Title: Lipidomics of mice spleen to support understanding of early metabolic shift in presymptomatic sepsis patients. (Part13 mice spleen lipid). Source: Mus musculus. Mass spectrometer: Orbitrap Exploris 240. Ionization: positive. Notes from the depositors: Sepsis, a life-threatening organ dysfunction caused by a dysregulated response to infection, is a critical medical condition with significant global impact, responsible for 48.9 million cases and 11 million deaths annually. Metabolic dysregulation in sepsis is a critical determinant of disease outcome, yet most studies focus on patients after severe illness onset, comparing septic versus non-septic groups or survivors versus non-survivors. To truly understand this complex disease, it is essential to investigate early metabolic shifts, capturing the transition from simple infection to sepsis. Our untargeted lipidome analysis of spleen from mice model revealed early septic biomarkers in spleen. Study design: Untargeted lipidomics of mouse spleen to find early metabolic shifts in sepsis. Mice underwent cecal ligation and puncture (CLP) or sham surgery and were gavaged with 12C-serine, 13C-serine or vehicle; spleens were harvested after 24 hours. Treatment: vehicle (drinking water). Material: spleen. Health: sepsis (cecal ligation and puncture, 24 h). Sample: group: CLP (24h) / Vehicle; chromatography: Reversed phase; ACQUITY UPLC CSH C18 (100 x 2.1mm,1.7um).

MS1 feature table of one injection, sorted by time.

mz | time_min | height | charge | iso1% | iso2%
937.306 | 9.62 | 4.8e5 | 1 | 76 | 51
1100.267 | 9.62 | 4.5e5 | 1 | 88 | -
1103.265 | 9.62 | 3.6e5 | 1 | 58 | -
1056.331 | 9.62 | 3.5e5 | 1 | 106 | 76
901.184 | 9.62 | 3.1e5 | - | - | -
812.546 | 9.63 | 3.0e5 | - | - | -
862.633 | 9.67 | 1.1e6 | 1 | 54 | -
1028.172 | 9.67 | 5.7e5 | - | - | -
1102.264 | 9.67 | 4.5e5 | - | - | -
1124.838 | 9.67 | 3.4e5 | 1 | 73 | -
611.609 | 9.69 | 2.6e6 | 1 | 38 | 11
596.573 | 9.69 | 4.6e5 | - | - | -
1098.013 | 9.70 | 1.1e6 | 1 | 89 | 25
770.560 | 9.70 | 6.7e5 | - | - | -
733.593 | 9.70 | 4.7e5 | - | - | -
576.475 | 9.71 | 1.9e6 | 1 | 40 | 13
1109.171 | 9.71 | 5.1e5 | - | - | -
597.595 | 9.72 | 3.6e5 | 1 | 58 | -
769.557 | 9.73 | 2.5e6 | - | - | -
732.590 | 9.73 | 1.1e6 | - | - | -
1005.250 | 9.73 | 2.8e5 | - | - | -
1160.232 | 9.74 | 9.1e5 | 1 | 110 | 108
1132.202 | 9.74 | 5.8e5 | 1 | 101 | 86
1370.092 | 9.74 | 5.4e5 | 1 | 86 | -
851.561 | 9.74 | 3.1e5 | - | - | -
648.463 | 9.74 | 2.7e5 | - | - | -
925.271 | 9.75 | 3.2e6 | - | - | -
822.090 | 9.75 | 4.7e5 | - | - | -
830.503 | 9.75 | 4.0e5 | 1 | 60 | -
966.561 | 9.75 | 3.5e5 | 1 | 54 | -
1147.217 | 9.75 | 3.3e5 | 1 | 86 | -
1104.171 | 9.77 | 2.8e6 | 1 | 108 | 110
814.535 | 9.77 | 1.4e6 | 1 | 62 | -
720.550 | 9.77 | 7.6e5 | 1 | 59 | -
202.653 | 9.77 | 3.8e5 | - | - | -
917.558 | 9.77 | 3.3e5 | - | - | -
994.557 | 9.77 | 2.6e5 | - | - | -
848.556 | 9.78 | 3.1e6 | 1 | 57 | 23
770.606 | 9.78 | 2.6e6 | 1 | 58 | 17
894.555 | 9.78 | 8.1e5 | 1 | 56 | -
778.576 | 9.78 | 7.6e5 | 1 | 43 | -
647.457 | 9.78 | 6.2e5 | - | - | -
704.211 | 9.78 | 3.3e5 | - | - | -
829.575 | 9.78 | 3.3e5 | 2 | 92 | -
758.222 | 9.78 | 3.2e5 | - | - | -
924.271 | 9.79 | 3.4e6 | - | - | -
927.269 | 9.79 | 1.8e6 | - | - | -
824.556 | 9.79 | 8.0e5 | - | - | -
833.087 | 9.79 | 5.9e5 | - | - | -
203.081 | 9.79 | 4.7e5 | - | - | -
962.538 | 9.79 | 4.3e5 | - | - | -
1110.167 | 9.79 | 3.4e5 | - | - | -
821.589 | 9.79 | 2.9e5 | 1 | 77 | -
424.778 | 9.80 | 5.8e5 | 2 | 42 | -
900.571 | 9.80 | 5.1e5 | 1 | 46 | -
869.653 | 9.80 | 4.2e5 | - | - | -
865.642 | 9.80 | 3.6e5 | - | - | -
808.584 | 9.81 | 3.2e6 | 1 | 49 | -
883.688 | 9.81 | 5.3e5 | 1 | 66 | -
868.653 | 9.81 | 4.0e5 | - | - | -
670.241 | 9.81 | 2.9e5 | - | - | -
878.160 | 9.82 | 1.4e6 | - | - | -
836.514 | 9.82 | 4.8e5 | - | - | -
825.559 | 9.82 | 4.3e5 | 1 | 56 | -
877.159 | 9.84 | 1.5e6 | - | - | -
900.139 | 9.84 | 1.3e6 | - | - | -
921.204 | 9.84 | 7.7e5 | - | - | -
863.252 | 9.84 | 2.9e5 | 1 | 84 | -
570.457 | 9.84 | 2.7e5 | - | - | -
870.552 | 9.84 | 2.7e5 | - | - | -
915.116 | 9.85 | 3.5e6 | 1 | 83 | 87
890.282 | 9.85 | 2.3e6 | 1 | 76 | 71
901.136 | 9.85 | 1.4e6 | 1 | 54 | 34
899.140 | 9.85 | 1.3e6 | - | - | -
879.158 | 9.85 | 1.2e6 | 1 | 62 | -
819.574 | 9.85 | 3.4e5 | 1 | 73 | -
858.598 | 9.86 | 5.8e5 | 1 | 63 | -
702.544 | 9.87 | 5.4e5 | 1 | 49 | -
908.201 | 9.87 | 4.4e5 | 1 | 75 | 83
862.251 | 9.87 | 3.6e5 | - | - | -
919.114 | 9.89 | 9.8e5 | 1 | 52 | -
954.245 | 9.89 | 9.2e5 | 1 | 50 | -
920.202 | 9.89 | 9.1e5 | - | - | -
818.567 | 9.89 | 5.7e5 | - | - | -
300.145 | 9.89 | 4.9e5 | - | - | -
820.622 | 9.91 | 5.8e5 | 1 | 47 | -
852.250 | 9.92 | 8.1e5 | - | - | -
692.523 | 9.92 | 7.6e5 | 1 | 38 | -
809.654 | 9.92 | 5.9e5 | - | - | -
1049.205 | 9.92 | 4.9e5 | - | - | -
1087.250 | 9.92 | 4.4e5 | 1 | 88 | 56
1086.245 | 9.92 | 3.9e5 | - | - | -
1076.231 | 9.92 | 2.9e5 | - | - | -
1102.265 | 9.93 | 7.4e5 | - | - | -
815.214 | 9.95 | 1.2e6 | 1 | 78 | 67
1072.234 | 9.96 | 8.0e5 | 1 | 102 | 88
878.286 | 9.96 | 3.1e5 | 1 | 81 | 60
1100.266 | 9.97 | 7.1e5 | 1 | 104 | -
1103.266 | 9.97 | 5.0e5 | 1 | 59 | -
795.572 | 9.98 | 1.3e6 | 1 | 30 | -
